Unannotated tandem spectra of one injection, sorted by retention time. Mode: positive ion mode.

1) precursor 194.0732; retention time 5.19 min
98.0588 100
103.0537 14
106.0277 69
107.0323 15
107.0481 17
122.1006 16
124.1120 39
132.0465 22
134.0816 13
135.0920 42
140.0698 19
146.0611 38
149.1051 22
150.0910 22
150.1257 15
152.1062 17
153.0640 27
154.0717 43
155.0778 20
163.0860 42
164.1070 42
169.1348 20
177.9949 27
178.9986 16
190.0795 16
191.0828 17
191.1160 18
192.0929 19

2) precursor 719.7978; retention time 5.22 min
102.0538 4
116.0697 100
117.0727 6
120.0640 4
183.1482 3
186.1241 10
213.1231 17
214.1223 8
215.1392 12
216.1406 2
217.0822 3
229.1156 2
230.1130 5
231.1008 2
284.1246 2
299.1098 2
312.1196 3
328.2610 6
381.1417 5
399.1500 6
494.2265 3
512.2357 3
612.7350 3
662.2696 4
662.7751 2
678.4059 2

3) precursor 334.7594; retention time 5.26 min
95.0589 12
100.0745 3
100.1108 17
110.0709 3
112.0860 25
114.0904 100
115.0934 6
116.0705 5
128.1063 22
130.0489 3
134.0706 9
142.0858 47
143.0887 4
150.1286 3
156.1014 8
171.1498 3
185.1649 6
196.1328 4
210.1481 5
213.1598 11
225.1715 7
227.1764 3
247.1554 4
255.1710 2
326.2428 6

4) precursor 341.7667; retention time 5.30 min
95.0591 4
100.0745 3
100.1109 16
112.0861 21
114.0904 89
115.0938 6
128.1061 13
141.1131 6
142.0857 100
143.0889 7
156.1015 11
185.1648 22
196.1335 6
199.1804 4
210.1494 5
213.1598 31
214.1629 5
225.1710 13
227.1765 20
244.2132 19
245.2164 3
255.1703 8
283.7178 3
326.2440 28
327.2470 5
339.2573 2
340.2597 17
341.7709 9

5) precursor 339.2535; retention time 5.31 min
95.0592 3
100.0745 2
100.1109 20
112.0860 22
114.0904 86
115.0939 6
128.1062 12
141.1130 5
142.0858 100
143.0890 8
156.1017 10
185.1650 20
186.1684 2
196.1331 6
199.1807 4
210.1488 5
213.1600 29
214.1637 3
225.1711 13
227.1764 19
244.2133 18
245.2154 2
255.1709 7
283.7178 4
326.2440 24
327.2475 4
339.2575 3

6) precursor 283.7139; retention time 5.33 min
109.0998 2
110.0707 8
116.0696 16
130.0636 7
142.0419 3
144.0791 3
156.0758 4
173.0914 2
190.0785 5
191.0852 4
192.0935 29
193.0964 6
203.0851 13
204.0917 6
205.1009 17
206.1059 2
220.0884 100
221.0922 15
222.0978 2
231.0786 4
235.1114 13

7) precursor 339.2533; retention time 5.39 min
95.0592 6
100.1109 34
112.0860 35
114.0904 78
115.0935 6
128.1063 16
141.1128 3
142.0858 100
143.0895 8
150.1289 3
156.1016 19
185.1650 21
196.1334 8
199.1803 4
210.1488 7
213.1599 32
214.1634 4
220.1674 6
225.1712 12
227.1762 22
239.1870 10
244.2129 10
255.1702 6
269.1861 3
283.7184 8
326.2439 34
327.2478 6
339.2578 6

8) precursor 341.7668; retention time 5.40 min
95.0591 7
100.1110 31
112.0860 34
114.0905 85
115.0938 7
116.0697 4
128.1064 16
141.1131 4
142.0856 100
143.0887 8
156.1016 15
185.1650 24
196.1335 8
199.1802 5
210.1491 7
213.1596 30
214.1626 4
220.1679 6
225.1713 10
227.1761 19
239.1860 11
244.2127 14
255.1699 7
283.7172 5
326.2438 33
327.2465 6
340.2601 15
341.7700 5

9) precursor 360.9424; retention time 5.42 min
95.0842 4
116.0696 13
129.1015 21
158.0992 3
160.0217 4
239.0278 15
240.0302 3
241.0430 14
247.1107 3
257.1973 7
267.0222 10
285.0326 3
289.2172 3
294.8928 10
295.2267 4
296.0496 4
314.0612 4
340.2722 3
340.7734 3
342.0544 57
343.0566 14
348.7849 6
349.2708 4
354.9424 28
355.2759 21
358.9441 8
359.2743 6
360.9467 100

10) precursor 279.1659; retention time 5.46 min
95.0832 4
97.0632 4
101.1057 3
103.0520 6
105.0319 3
115.0532 5
120.0804 10
129.0687 3
129.1017 29
130.0857 11
142.0403 3
147.1132 8
155.0610 4
165.0702 5
185.1643 3
190.0781 7
191.0857 54
192.0936 94
193.0966 13
202.0778 20
203.0847 31
204.0918 13
205.1020 13
219.0815 8
220.0880 100
221.0921 13
231.0814 4
235.1123 6

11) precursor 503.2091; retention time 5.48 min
130.0645 11
146.0596 2
156.0802 2
159.0920 3
183.0920 13
184.0757 47
185.0789 6
188.0707 6
199.1076 3
229.0971 100
230.1004 13
257.0924 4
283.1445 4
328.1658 4
356.1603 2
503.2134 4

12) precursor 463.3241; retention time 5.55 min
110.0606 13
116.0695 100
120.0803 21
129.1015 18
130.0628 18
136.0846 10
140.0700 12
169.1336 12
170.0812 30
183.1486 11
185.1656 19
188.0712 19
198.0763 82
199.0784 13
199.1069 10
205.0971 10
211.1413 14
213.1239 19
213.1590 36
229.0966 19
235.1098 13
235.1418 11
244.0966 29
247.1403 11
326.2439 79
327.2462 10
364.1230 11
379.1563 17

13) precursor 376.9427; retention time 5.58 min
112.0860 9
114.0900 13
116.0700 44
117.0730 7
120.0788 7
129.1019 16
142.0861 44
171.1484 16
185.1652 9
196.1335 6
199.1441 10
209.1282 7
213.1238 12
213.1599 28
225.1714 8
227.1760 9
255.1684 6
269.7022 14
282.7180 9
312.2283 22
326.2071 21
326.2439 35
340.2603 14
356.0706 13
370.9448 15
371.2745 16
372.9417 10
376.9468 100

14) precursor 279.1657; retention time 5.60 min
95.0842 9
101.1066 4
103.0530 8
105.0322 5
105.0690 7
109.1000 4
115.0529 7
115.0863 4
120.0800 32
121.0827 4
121.1009 4
129.1012 48
142.0409 4
147.1117 4
190.0779 8
191.0860 45
192.0932 83
193.0972 11
202.0780 15
203.0852 25
204.0928 8
205.1009 12
205.1323 4
219.0796 8
220.0883 100
221.0930 14
235.1114 7
257.1967 8

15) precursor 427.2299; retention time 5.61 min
110.0704 16
114.0913 8
116.0699 100
120.0810 15
128.0692 8
129.1016 36
130.0629 11
130.0833 11
147.1123 21
157.0596 9
158.0835 19
170.0582 12
171.0927 27
173.1295 15
181.1001 8
184.0414 9
185.1624 10
186.0883 14
201.1225 9
213.1227 21
227.1547 39
257.1975 12
285.1571 9
296.1590 30
312.1732 10
314.1505 12
385.2907 21
427.2341 20

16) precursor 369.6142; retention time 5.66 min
95.0842 13
97.0999 5
101.1059 5
109.1002 8
121.0998 4
129.1015 74
130.1044 6
142.0849 4
240.1704 4
257.1979 21
258.2003 4
289.2157 7
292.2648 4
294.8922 28
295.2271 18
298.2742 3
310.2735 9
353.9386 5
354.2740 4
357.9407 8
358.2734 7
359.9484 25
360.2820 20
363.9482 50
364.2816 16
365.9527 100
366.2870 81
366.9544 5

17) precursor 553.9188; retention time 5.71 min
116.0700 8
129.1016 9
170.0821 2
188.0911 2
213.1242 2
215.1396 1
224.1266 6
225.1287 1
257.1979 3
283.1087 1
310.2747 3
355.1271 7
369.9526 2
385.2936 4
385.7932 2
388.7918 1
441.8330 1
492.8802 2
498.8785 1
513.3847 1
540.9149 1
544.9216 2
545.4163 2
545.9146 1
547.9256 2
548.4241 1
551.2911 1
553.9240 100

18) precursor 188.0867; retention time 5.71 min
98.0596 11
100.0746 100
101.0776 4
102.0534 2
103.0539 3
110.0589 92
111.0434 61
111.0663 3
112.0472 6
115.0531 4
116.0666 4
118.0633 3
121.0988 3
124.0717 2
127.0536 6
127.0804 3
128.0700 90
129.0559 2
129.0787 3
131.0498 3
135.0945 2
135.9440 2
144.0793 3
146.0817 4
155.0597 9
163.0867 5
164.1066 6
170.0816 3

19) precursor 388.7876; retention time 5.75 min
95.0593 5
112.0860 33
114.0904 50
115.0935 3
142.0857 100
143.0891 7
150.1293 5
185.1648 17
196.1332 20
197.1360 2
213.1598 25
214.1631 3
220.1679 31
225.1711 25
226.1743 3
227.1757 14
255.1705 17
276.7102 33
277.2114 12
282.7159 3
326.2441 62
327.2472 12
333.2522 22
333.7536 9
334.2563 2
340.2594 17
341.2623 3
388.7917 4

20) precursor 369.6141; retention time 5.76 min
114.0915 4
116.0695 8
129.1017 24
130.0861 9
142.0858 6
143.1172 100
144.1197 7
147.1125 31
171.1129 66
171.1478 5
172.1158 5
185.1646 23
199.1437 5
213.1604 31
242.1866 8
260.1970 50
261.1994 6
270.1813 16
294.8913 6
312.2282 11
335.7491 5
355.2725 5
359.2652 22
359.9484 4
360.2707 4
363.9474 9
365.9515 13
366.2879 10

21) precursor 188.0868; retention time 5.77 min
100.0748 100
100.9291 16
101.0784 24
103.0539 42
104.0532 18
105.0673 61
110.0593 44
111.0417 31
115.0531 54
116.9699 28
117.0569 29
117.0709 22
118.0630 19
120.9966 19
126.0493 33
127.0514 63
128.0683 71
130.0743 18
131.0495 52
134.9192 22
144.0782 40
148.0623 20
150.0869 25
152.0576 20
155.0559 87
159.9586 25
163.0882 88
164.1047 57

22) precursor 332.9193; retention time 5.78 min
109.0997 7
110.0592 8
111.0435 7
114.0900 17
116.0710 10
120.0789 7
128.0699 55
129.1018 29
130.0860 13
142.0859 18
146.0802 12
147.1120 8
170.0813 100
171.0850 12
188.0922 34
213.1597 15
235.1812 15
257.1974 10
317.2449 7
321.2436 12
321.7354 17
323.2501 13
326.2448 8
327.2481 70
329.2585 10
330.2507 16
331.2120 8
332.9236 64

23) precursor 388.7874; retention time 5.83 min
95.0592 4
112.0861 33
114.0904 43
115.0937 4
142.0857 100
143.0890 8
150.1294 4
185.1646 18
188.1428 3
196.1332 18
213.1598 24
214.1628 3
220.1675 32
225.1712 27
227.1757 16
255.1704 16
275.1389 4
276.7099 38
277.2117 13
282.7152 6
312.2287 3
326.2440 62
327.2475 11
333.2522 29
333.7531 11
340.2594 19
341.2630 4
388.7928 5

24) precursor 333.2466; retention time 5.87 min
114.0906 100
115.0936 6
116.0692 7
120.0797 3
128.0697 3
129.1017 6
142.0856 89
143.0895 7
170.0802 4
185.1641 3
213.1599 60
214.1631 8
229.0434 3
235.1804 38
236.1838 7

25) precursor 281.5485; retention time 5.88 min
95.0842 16
97.0998 4
101.1063 7
109.1003 9
119.0844 3
121.1003 3
129.1016 100
130.0854 11
130.1053 5
133.0997 3
147.1125 11
192.0932 5
203.0862 5
205.1010 9
220.0885 42
221.0921 7
222.1602 5
235.1116 8
240.1704 5
257.1972 28
258.1917 4
263.1081 3
266.2031 18
266.7041 4
275.2079 18
275.8835 5
279.8829 4

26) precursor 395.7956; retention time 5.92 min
100.1109 93
112.0859 49
114.0906 49
128.1066 17
129.1022 9
142.0859 93
143.0893 8
156.1014 31
185.1649 17
196.1333 19
199.1803 8
210.1489 15
213.1599 28
220.1679 21
225.1710 39
227.1757 52
255.1705 12
269.1863 10
283.7181 55
284.2196 19
326.2440 41
327.2468 9
340.2599 100
340.7611 16
341.2628 16
354.2755 13
374.2906 22
385.2933 7

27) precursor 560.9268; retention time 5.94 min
116.0697 5
129.1016 9
201.1055 3
202.0893 4
213.1237 2
213.1603 4
243.1165 12
247.1292 2
248.0953 17
257.1975 3
289.1216 96
290.1248 10
291.1216 2
312.2291 4
324.2895 3
326.2444 2
374.2884 4
385.2915 5
388.1905 18
389.1925 3
416.1852 14
417.1895 3
425.3124 19
426.3152 5
517.2309 2
545.2289 2
551.9266 3
560.9319 100

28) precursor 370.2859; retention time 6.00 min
95.0842 1
97.1001 2
101.1065 1
109.1003 1
111.1160 1
115.0856 1
121.1006 1
129.1016 14
130.1044 1
240.1700 1
257.1974 5
289.2170 1
290.2209 1
294.2788 1
294.8925 6
295.2265 3
312.2897 2
358.9459 3
359.2790 1
363.9478 1
364.2869 23
364.9536 6
365.2868 2
368.2702 1
370.2902 100

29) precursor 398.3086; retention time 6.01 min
100.1107 17
112.0862 16
114.0903 58
128.1059 7
129.1017 12
142.0857 100
156.1013 13
185.1649 27
196.1333 8
210.1490 7
213.1597 33
225.1712 13
227.1757 20
244.2128 8
255.1700 14
283.7175 17
292.2365 8
326.2439 68
327.2469 12
340.2595 30
354.2749 6
357.2971 12
364.2871 9
370.2899 34
370.9588 10
385.2924 14
385.7939 6
398.3120 11

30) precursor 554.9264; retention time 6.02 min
116.0699 1
129.1015 9
213.1230 1
257.1966 3
286.1437 1
312.2900 2
370.2907 3
370.9596 1
385.2921 6
385.7940 2
386.2945 1
441.8369 1
442.3363 1
490.8841 1
513.3859 1
545.9257 2
546.4225 2
546.9234 1
551.2899 1
554.9315 100

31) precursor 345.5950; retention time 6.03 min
114.0892 21
116.0700 16
121.0999 13
129.1008 54
132.1008 14
183.0587 52
184.0624 16
215.0803 47
216.0885 12
225.1238 18
257.1970 21
277.9688 31
278.2188 22
290.2231 14
294.8921 37
295.2262 46
296.1432 14
314.1869 14
325.1208 73
326.1238 25
336.2538 28
340.2580 18
340.9267 24
342.1482 100
342.1761 19
342.2565 16
343.1490 28
343.1801 14

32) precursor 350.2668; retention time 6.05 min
95.0839 24
107.0846 17
109.0999 33
116.0692 42
128.0696 21
129.1011 100
130.0883 22
130.1061 23
144.0433 21
156.1009 32
204.1058 22
215.0821 17
235.1041 22
257.1354 18
257.1965 77
277.9730 36
284.0783 16
290.2196 26
294.8909 72
295.2245 20
303.1016 16
336.2561 16
336.9231 20
344.9284 52
345.2598 34
346.2592 20
346.9318 36

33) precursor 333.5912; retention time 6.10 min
97.0999 5
129.1014 53
130.0639 8
130.0858 21
147.1123 49
171.1492 77
172.1521 7
185.1647 29
195.1498 5
199.1441 41
213.1600 33
242.1862 6
257.1973 11
260.1972 59
261.1997 7
275.2074 9
312.2286 9
312.7313 5
313.2289 5
316.2431 4
321.7382 18
321.9166 31
322.2468 18
327.9202 100
328.2543 53
328.9224 5
330.2506 11
330.7510 5

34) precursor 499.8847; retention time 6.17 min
116.0693 60
120.0804 12
129.1014 42
130.0855 8
170.0819 7
188.1433 6
213.1238 29
229.0984 8
229.1546 6
257.1989 13
259.1428 9
269.1504 6
273.1590 25
275.2084 7
372.2262 16
391.1986 9
421.8246 7
422.3282 13
425.8300 17
426.3264 7
428.8354 11
429.8404 8
434.8346 100
435.3346 73
435.8355 21
473.8385 8
496.3202 7
499.8883 57

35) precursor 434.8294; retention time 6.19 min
95.0842 1
101.1066 2
129.1016 21
130.0857 3
130.1040 1
147.1125 6
213.1602 2
221.1650 1
257.1978 7
258.1991 1
266.2023 2
275.2082 6
292.2632 1
310.2740 6
311.2770 1
312.2283 3
322.7455 3
323.2466 1
326.2436 2
338.2693 1
385.2919 3
403.3029 4
416.8236 2
417.3212 1
425.8288 17
426.3293 9
426.8294 2
434.8339 100

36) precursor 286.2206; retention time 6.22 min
95.0844 15
97.1000 4
101.1064 8
107.0844 3
109.1002 10
121.0639 11
123.1159 5
129.1015 100
130.0856 13
130.1043 6
147.1129 15
150.1291 5
185.1647 3
213.1595 4
222.1606 4
240.1707 5
243.1817 4
254.2112 3
257.1976 23
258.1906 6
266.2029 23
266.7040 6
270.2057 6
275.2078 24
276.2100 8
280.2209 11
284.2207 7
286.2246 6

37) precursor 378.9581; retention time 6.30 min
95.0842 2
97.0998 1
109.1001 2
129.1014 17
130.1036 1
257.1970 5
289.2164 2
294.8923 7
295.2271 3
338.3050 1
354.2694 1
363.2835 1
364.9469 2
365.2805 2
367.2841 2
368.2644 1
368.9586 5
369.2927 6
372.9593 13
373.2910 10
373.9580 1
374.9625 23
375.2966 23
375.9651 3
376.2932 1
376.7798 6
377.2811 3
378.9624 100

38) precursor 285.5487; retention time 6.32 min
95.0843 20
97.1000 4
101.1063 7
107.0846 4
109.0997 6
121.0640 4
129.1015 100
130.1040 8
195.1488 4
221.0918 4
222.1609 5
240.1707 6
257.1974 30
258.1998 5
275.2079 4

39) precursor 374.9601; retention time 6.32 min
95.0843 2
97.0998 1
109.1004 1
129.1015 17
130.1045 1
185.1645 2
213.1596 1
257.1975 6
289.2170 2
294.8923 7
295.2267 4
326.3050 2
354.2708 1
354.9422 1
363.2832 3
364.9479 1
367.2846 1
368.2728 1
368.9586 19
369.2913 14
369.9585 2
372.9590 7
373.2912 5
374.9618 100

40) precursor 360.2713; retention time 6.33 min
97.0628 11
109.1006 9
116.0696 10
128.0710 8
129.1015 54
130.0486 9
130.0845 19
144.0427 8
147.1116 12
156.1004 14
170.0820 11
200.1637 9
212.1769 9
216.0101 17
217.1349 7
220.0871 13
233.1322 14
234.0216 13
257.1971 14
263.1072 11
281.1204 9
345.0566 11
345.9854 8
348.7715 10
354.2706 23
357.7778 35
358.2800 13
360.2758 100

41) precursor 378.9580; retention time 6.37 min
95.0844 2
97.0995 3
129.1016 24
130.1046 2
185.1653 5
213.1599 5
257.1976 8
279.1712 2
289.2180 2
294.8923 9
295.2263 5
326.3061 2
363.2823 2
367.2824 2
368.2653 2
368.9586 13
369.2922 15
369.9594 4
372.9580 10
373.2915 10
373.9573 2
374.9623 50
375.2963 60
375.9650 8
376.2952 3
376.7804 8
377.2820 4
378.9620 100

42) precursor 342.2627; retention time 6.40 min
95.0843 15
101.1062 10
129.1015 70
130.0856 19
147.1121 20
195.1503 9
252.8573 8
257.1969 24
258.1982 8
275.2084 14
312.7313 8
321.7375 31
322.2390 14
322.7424 11
323.1407 7
326.9231 12
327.2578 13
330.2522 16
330.7505 8
330.9214 10
331.2527 9
332.9267 54
333.2605 30
336.9265 43
337.2600 10
338.2666 53
338.9352 36
342.2666 100

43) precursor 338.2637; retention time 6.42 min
95.0837 5
101.1060 6
129.1015 49
130.0863 11
134.9557 5
138.0895 5
147.1127 18
195.1488 6
252.8544 5
257.1992 12
258.1984 6
275.2078 9
285.1909 6
312.7297 7
313.2280 6
321.7376 22
322.2386 5
323.1399 7
325.9165 5
326.2451 9
326.9212 19
327.2541 11
330.2508 16
331.9193 17
332.2588 13
332.9266 44
333.2603 17
338.2667 100

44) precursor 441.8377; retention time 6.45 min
95.0846 1
101.1065 2
129.1018 22
130.0855 4
130.1052 1
147.1127 6
222.1601 1
240.1712 1
257.1973 8
258.1986 2
266.2028 1
275.2079 6
276.2130 1
306.2795 1
313.7410 1
322.7455 3
324.2899 4
325.2934 1
352.2840 1
385.2923 3
403.3033 4
404.3071 1
423.8310 2
424.3284 1
432.8365 16
433.3374 8
433.8370 3
441.8417 100

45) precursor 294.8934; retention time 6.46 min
95.0843 14
97.0998 3
101.1063 10
109.1003 7
123.1166 5
129.1016 100
130.0857 13
130.1044 6
147.1130 16
215.8332 3
222.1607 3
240.1713 6
254.2116 3
257.1975 31
258.1912 5
266.2031 18
266.7045 5
268.2272 5
270.2060 6
274.8779 8
275.2086 24
276.2098 10
280.8816 14
281.2155 7
288.8935 4
294.8970 10

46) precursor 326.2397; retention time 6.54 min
95.0847 4
100.0746 43
101.0773 2
114.0903 36
120.0443 3
128.0706 6
129.1015 19
130.0853 3
134.9789 3
142.0857 6
154.1590 3
182.1165 3
185.1646 100
186.1686 9
196.1328 7
213.1597 34
214.1636 6
257.1966 3
295.2006 3
324.1948 2
326.2432 7

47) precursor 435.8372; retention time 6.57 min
101.1060 2
129.1016 25
130.0856 4
130.1042 1
147.1121 6
188.0705 1
240.1712 1
243.1817 1
257.1971 8
258.1984 1
266.2023 2
275.2080 7
276.2117 1
294.2794 1
312.2896 5
313.2935 1
322.7447 3
323.2459 1
340.2841 1
385.2918 3
403.3022 4
417.8315 2
418.3293 1
425.8276 1
426.8365 16
427.3369 8
427.8382 2
435.8416 100

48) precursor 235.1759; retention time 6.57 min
95.0851 27
96.0790 29
99.0218 12
103.0514 11
105.0323 100
105.0688 28
106.0334 12
109.0748 23
109.9923 11
111.0255 15
111.0437 14
112.0753 19
114.9289 11
118.0643 12
119.0840 23
128.8943 11
129.1020 50
130.0936 13
139.0860 12
147.1113 12
176.1133 11
179.1536 16
191.0871 27
195.1501 16
203.0873 13
212.1721 11
217.0113 14
219.9518 12

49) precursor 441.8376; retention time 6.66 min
101.1058 2
114.0904 6
129.1015 19
130.0856 3
130.1052 1
142.0858 9
147.1120 5
185.1656 1
201.1245 1
213.1243 1
213.1603 7
240.1707 1
257.1970 7
266.2025 1
275.2080 5
313.7397 1
322.7450 3
324.2899 5
325.2916 1
326.2435 6
385.2919 3
403.3025 4
423.8300 1
424.3307 1
432.8365 14
433.3362 6
433.8373 2
441.8415 100

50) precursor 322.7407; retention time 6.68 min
95.0842 10
97.0993 4
101.1056 9
109.0996 6
110.0568 4
112.0759 4
113.1076 4
114.0905 100
115.0925 5
129.1012 69
130.0858 8
130.1048 6
134.9770 4
139.0854 6
142.0858 73
147.1117 6
162.9742 8
185.1639 24
193.1323 6
196.1328 5
205.1333 4
213.1255 4
213.1588 60
214.1621 4
243.1820 4
257.1971 16
275.2064 9
322.7434 4

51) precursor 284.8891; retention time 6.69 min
95.0844 4
97.1008 4
101.1068 3
107.0840 4
109.1005 3
115.0851 4
128.0158 5
128.0696 3
129.1015 53
130.0860 3
130.1043 6
138.1057 2
144.0440 100
146.0262 13
147.1135 6
192.0937 4
203.0840 4
205.1004 6
210.8274 3
220.0884 30
221.0919 8
235.1122 5
243.1819 9
257.1971 10
259.1940 6
266.2042 4
275.2086 13
280.2212 7

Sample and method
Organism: Photorhabdus or Xenorhabdus
Instrument: impact
Preparation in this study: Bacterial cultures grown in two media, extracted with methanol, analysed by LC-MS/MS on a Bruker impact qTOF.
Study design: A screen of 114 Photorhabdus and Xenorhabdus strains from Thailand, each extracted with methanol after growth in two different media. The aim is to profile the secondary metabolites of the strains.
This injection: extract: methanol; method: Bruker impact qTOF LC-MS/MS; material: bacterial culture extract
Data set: PhotoXeno Thai screen
